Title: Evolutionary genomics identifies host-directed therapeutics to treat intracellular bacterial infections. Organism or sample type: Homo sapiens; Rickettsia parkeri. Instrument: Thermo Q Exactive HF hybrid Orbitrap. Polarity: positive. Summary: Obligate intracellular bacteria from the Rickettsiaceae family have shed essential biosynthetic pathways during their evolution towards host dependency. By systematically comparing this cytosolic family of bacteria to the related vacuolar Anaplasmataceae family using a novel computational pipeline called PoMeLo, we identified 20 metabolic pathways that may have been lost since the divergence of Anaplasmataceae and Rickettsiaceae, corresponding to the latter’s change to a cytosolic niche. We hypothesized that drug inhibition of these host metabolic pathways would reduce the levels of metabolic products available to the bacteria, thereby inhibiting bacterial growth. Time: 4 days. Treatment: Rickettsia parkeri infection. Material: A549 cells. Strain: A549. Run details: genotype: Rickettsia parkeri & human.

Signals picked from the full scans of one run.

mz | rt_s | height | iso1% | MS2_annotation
246.1699 | 317 | 1.7e7 | 13 |
522.3553 | 317 | 4.9e6 | 32 | LPC 18:1, C26H52NO7P [M+H]+
159.1128 | 317 | 3.1e6 | 8 |
529.3992 | 317 | 6.7e6 | 31 |
74.0965 | 318 | 6.0e6 | 5 |
496.3397 | 321 | 2.1e7 | 27 | LPC 16:0, C24H50NO7P [M+H]+
233.1495 | 321 | 6.9e6 | 11 |
191.0484 | 324 | 3.6e7 | 6 | C6H11N2O3S+
482.3604 | 324 | 8.2e6 | 27 | LPC O-16:0, C24H52NO6P [M+H]+
74.0964 | 324 | 6.1e6 | - |
118.0651 | 325 | 5.2e6 | - |
202.1800 | 327 | 2.3e7 | 11 | 4-Hydroxy-1-(2-hydroxyethyl)-2,2,6,6-tetramethylpiperidine, C11H23NO2 [M+H]+
85.1321 | 328 | 2.5e7 | - |
118.0651 | 329 | 5.1e6 | - |
85.1322 | 330 | 5.7e7 | - |
496.3398 | 332 | 6.0e6 | 27 | LPC 16:0, C24H50NO7P [M+H]+
482.3605 | 335 | 3.3e6 | 27 | LPC O-16:0, C24H52NO6P [M+H]+
74.0964 | 337 | 4.8e6 | - |
118.0651 | 338 | 5.0e6 | - |
90.0914 | 340 | 8.3e6 | 5 |
120.0655 | 340 | 8.1e6 | 4 |
232.1542 | 341 | 2.5e7 | 13 | C11H22NO4+
118.0651 | 344 | 4.8e6 | - |
219.1339 | 345 | 5.5e6 | 9 |
118.0651 | 348 | 4.6e6 | - |
161.0921 | 349 | 7.4e6 | - | C6H13N2O3+
762.5278 | 349 | 3.4e6 | 44 | PS 34:1, C40H76NO10P [M+H]+
118.0652 | 349 | 5.4e6 | - |
158.0270 | 349 | 3.3e6 | - |
103.0615 | 350 | 2.7e6 | 3 | C2H7N4O+
74.0601 | 351 | 7.0e6 | - |
74.0601 | 353 | 8.7e6 | 4 |
147.0764 | 355 | 4.2e6 | 6 |
74.0965 | 358 | 5.0e6 | - |
88.0869 | 360 | 3.0e6 | 4 | C3H10N3+
89.0709 | 361 | 3.8e6 | 3 |
106.0863 | 362 | 1.0e7 | 5 | C4H12NO2+
161.0920 | 362 | 1.2e7 | 6 |
144.0655 | 362 | 3.8e6 | 8 | C6H10NO3+
245.1858 | 363 | 1.7e7 | 13 |
137.0457 | 367 | 3.9e6 | - |
90.0914 | 369 | 4.0e6 | 5 | C4H12NO+
137.0638 | 370 | 3.9e6 | - |
140.0897 | 371 | 4.4e7 | - |
60.0558 | 371 | 1.9e7 | - |
279.1702 | 371 | 3.3e6 | 15 | H-Leu-Phe-OH, C15H22N2O3 [M+H]+
138.0680 | 372 | 5.6e6 | 9 |
137.0708 | 372 | 7.2e8 | 8 | 1-Methylnicotinamide, C7H9N2O [M]+
118.0651 | 372 | 5.2e6 | - |
74.0964 | 372 | 4.5e6 | - |
60.0558 | 372 | 8.4e7 | - |
141.0931 | 372 | 3.2e6 | - |
221.1697 | 373 | 2.0e7 | 30 |
243.1828 | 373 | 7.5e6 | 27 |
60.0558 | 374 | 1.3e8 | - |
60.0558 | 374 | 1.5e8 | 2 |
199.1566 | 374 | 4.8e6 | 20 |
60.0558 | 375 | 1.6e8 | 2 |
60.0558 | 376 | 1.6e8 | - |
74.0964 | 377 | 4.3e6 | - |
328.1362 | 377 | 7.4e6 | 13 |
218.1385 | 378 | 1.1e8 | 11 |
137.0458 | 379 | 2.8e7 | - |
76.0757 | 380 | 4.9e6 | 4 |
137.0458 | 381 | 3.1e7 | 5 |
269.0879 | 381 | 1.9e7 | 11 |
170.0923 | 381 | 7.8e6 | 8 | Histidine methyl ester, C7H11N3O2 [M+H]+
291.0698 | 381 | 6.1e6 | 11 |
76.0758 | 381 | 3.8e6 | - |
60.0559 | 382 | 5.2e6 | - |
714.4507 | 385 | 6.4e6 | 38 |
524.2983 | 385 | 5.4e6 | 26 | C24H47NO9P+
203.1026 | 385 | 4.2e6 | 8 | C8H15N2O4+
160.1331 | 386 | 9.9e6 | - | C8H18NO2+
526.3140 | 387 | 1.2e7 | 26 |
147.0764 | 387 | 3.2e6 | 6 | C5H11N2O3+
640.3454 | 387 | 2.8e6 | 33 |
160.1332 | 389 | 2.4e7 | 10 | C8H18NO2+
152.0567 | 389 | 1.8e7 | 6 | guanine, C5H5N5O [M+H]+
231.1702 | 391 | 3.9e7 | 12 | C11H23N2O3+
118.0651 | 392 | 4.7e6 | - |
601.3347 | 392 | 7.4e6 | 29 |
618.3613 | 392 | 2.9e6 | 30 |
583.3242 | 392 | 2.8e6 | 26 |
158.0270 | 392 | 2.7e6 | 8 |
74.0965 | 393 | 3.8e6 | - |
265.1547 | 394 | 6.6e6 | 18 | Valylphenylalanine, C14H20N2O3 [M+H]+
230.1863 | 394 | 2.7e7 | 12 |
74.0964 | 395 | 3.2e6 | - |
118.0651 | 398 | 3.6e6 | - |
118.0651 | 401 | 3.2e6 | - |
713.0667 | 403 | 4.9e6 | 12 |
711.0696 | 403 | 4.3e6 | 14 |
118.0651 | 404 | 3.0e6 | - |
205.0971 | 408 | 4.7e6 | 12 | Tryptophan, C11H12N2O2 [M+H]+
210.1285 | 409 | 3.9e6 | 13 |
166.0862 | 410 | 9.2e6 | 8 | C9H12NO2+
174.1364 | 411 | 6.1e6 | 9 |
112.8957 | 412 | 2.3e7 | - |
114.8930 | 412 | 1.0e7 | - |
86.0964 | 419 | 7.3e6 | 6 |
132.1019 | 419 | 4.4e7 | 0 |
133.1053 | 419 | 2.9e6 | 8 |
118.0651 | 420 | 3.7e6 | - |
112.8957 | 420 | 3.4e6 | - |
204.1229 | 422 | 3.8e8 | 10 | Acetylcarnitine, C9H17NO4 [M+H]+
178.0862 | 422 | 2.9e6 | 10 | C10H12NO2+
207.1417 | 422 | 6.6e7 | 10 |
144.1019 | 423 | 7.0e6 | 9 |
262.1648 | 426 | 5.8e6 | 12 | CAR 5:0;O, C12H23NO5 [M+H]+
132.1018 | 427 | 3.1e7 | - |
86.0964 | 427 | 7.6e6 | - | C5H12N+
74.0964 | 427 | 3.5e6 | 5 |
132.1018 | 430 | 9.7e7 | 0 |
86.0964 | 430 | 2.5e7 | 5 | C5H12N+
133.1052 | 430 | 6.4e6 | 3 |
260.0530 | 430 | 5.9e6 | 10 |
242.1182 | 430 | 4.3e6 | 12 |
204.0866 | 430 | 4.3e6 | 10 | C8H14NO5+
222.0971 | 430 | 3.7e6 | 10 |
74.0964 | 430 | 3.1e6 | - |
353.1916 | 430 | 2.7e6 | 16 |
118.0861 | 431 | 6.0e8 | 0 |
284.0987 | 431 | 4.4e6 | 10 | C10H14N5O5+
119.0896 | 432 | 3.3e7 | 2 |
121.1051 | 432 | 3.4e6 | - |
156.0421 | 432 | 2.9e6 | 6 |
62.0602 | 432 | 2.8e6 | - |
74.0965 | 433 | 3.0e6 | - |
86.0965 | 434 | 3.8e6 | - |
62.0602 | 434 | 3.7e6 | 2 |
217.1546 | 435 | 8.7e6 | 11 |
229.1546 | 435 | 3.6e6 | 11 |
224.1128 | 436 | 2.9e7 | 9 | C8H18NO6+
246.0948 | 436 | 8.1e6 | 8 |
262.0687 | 436 | 6.4e6 | 9 |
118.0651 | 437 | 3.5e6 | - |
282.1196 | 441 | 5.8e6 | 11 |
150.0583 | 442 | 1.7e7 | 5 | Methionine, C5H11NO2S [M+H]+
74.0965 | 442 | 3.7e6 | - |
131.1179 | 442 | 1.1e7 | 6 | C6H15N2O+
158.1085 | 442 | 1.0e7 | 4 |
144.9821 | 442 | 9.6e6 | 4 |
64.0159 | 443 | 4.3e6 | - |
90.9766 | 444 | 1.2e7 | - |
147.1209 | 444 | 4.0e6 | 4 |
158.9640 | 445 | 1.8e7 | - |
146.1175 | 446 | 5.7e7 | - | C7H16NO2+
64.0159 | 446 | 3.4e7 | - |
90.9766 | 446 | 8.2e7 | - |
158.9640 | 446 | 3.5e7 | - |
158.9640 | 448 | 7.3e7 | - |
244.0790 | 448 | 4.9e6 | 9 |
64.0159 | 448 | 5.5e7 | - |
132.0032 | 449 | 3.4e6 | - |
838.8379 | 449 | 2.8e6 | - |
498.9010 | 450 | 1.7e7 | 9 |
702.8632 | 450 | 5.6e6 | - |
226.9513 | 451 | 2.8e8 | - |
90.9766 | 451 | 2.1e8 | 1 |
158.9640 | 451 | 9.7e7 | - |
64.0159 | 451 | 6.8e7 | 3 |
362.9261 | 451 | 4.7e7 | 6 |
294.9388 | 451 | 4.1e7 | - |
430.9136 | 451 | 3.3e7 | 7 |
566.8884 | 451 | 1.2e7 | 11 |
634.8758 | 451 | 7.8e6 | 11 |
770.8506 | 451 | 3.9e6 | - |
236.0714 | 451 | 7.2e6 | 11 |
227.9547 | 452 | 1.0e7 | - |
397.1650 | 454 | 2.2e7 | 18 |
90.9766 | 456 | 1.9e8 | - |
162.0760 | 456 | 5.9e6 | 6 | Glutamic acid gamma methyl ester, C6H11NO4 [M+H]+
206.0399 | 456 | 4.6e6 | 9 |
228.9555 | 456 | 3.3e6 | - |
64.0159 | 457 | 6.1e7 | - |
246.0948 | 459 | 2.2e7 | 8 |
64.0159 | 459 | 4.9e7 | - |
158.9640 | 461 | 5.1e7 | - |
64.0159 | 462 | 4.5e7 | - |
203.2230 | 462 | 5.5e6 | 13 | Spermine, C10H26N4 [M+H]+
158.9640 | 464 | 7.2e7 | - |
116.0706 | 464 | 3.8e6 | - | C5H10NO2+
158.9640 | 466 | 6.6e7 | - |
90.9766 | 466 | 1.5e8 | - |
64.0159 | 466 | 5.4e7 | - |
64.0159 | 468 | 4.9e7 | - |
118.0862 | 468 | 4.1e6 | - |
162.1124 | 471 | 7.1e7 | 7 | C7H16NO3+
64.0159 | 471 | 4.4e7 | - |
165.1313 | 471 | 1.7e7 | 6 |
160.0344 | 471 | 3.2e6 | 7 |
158.9640 | 471 | 6.9e7 | - |
184.0943 | 471 | 6.9e6 | 8 |
90.9766 | 472 | 1.6e8 | 1 |
205.0682 | 473 | 1.3e7 | 5 |
116.0706 | 474 | 1.3e7 | 5 | C5H10NO2+
90.9766 | 474 | 7.7e7 | - |
64.0159 | 474 | 4.0e7 | - |
122.0811 | 477 | 1.0e7 | 4 |
